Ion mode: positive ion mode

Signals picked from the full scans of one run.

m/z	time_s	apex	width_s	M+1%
186.982	981	1.6e1	9	-
675.615	981	1.6e1	5	-
472.313	981	1.5e1	6	-
470.446	981	1.4e1	3	-
624.602	981	4.9e1	5	-
567.523	981	3.6e1	6	-
605.534	981	3.1e1	4	-
659.581	981	2.5e1	2	-
668.564	981	1.9e1	4	-
149.938	981	1.5e1	11	-
607.559	982	3.4e1	5	-
686.615	982	2.6e1	5	-
547.462	982	1.6e1	5	-
393.279	982	1.4e1	4	-
613.144	982	5.5e1	3	-
624.590	982	3.8e1	13	-
650.623	982	3.6e1	7	-
619.569	982	2.9e1	5	-
496.454	982	2.9e1	4	-
673.602	982	1.6e1	3	-
592.538	983	7.3e1	7	-
622.591	983	6.0e1	5	-
602.522	983	5.0e1	8	-
630.549	983	4.3e1	5	-
540.514	983	4.3e1	11	-
616.529	983	4.1e1	12	-
626.158	983	3.7e1	4	-
595.566	983	3.6e1	13	-
441.283	983	3.4e1	3	-
143.963	983	3.1e1	7	-
617.542	983	2.4e1	11	-
243.882	983	1.5e1	9	-
670.568	983	2.5e1	4	-
617.084	983	2.2e1	4	-
603.539	983	1.6e1	4	-
578.527	984	7.2e1	14	-
625.156	984	5.6e1	5	-
471.317	984	2.2e1	7	-
696.584	984	1.6e1	4	-
528.529	984	1.3e1	3	-
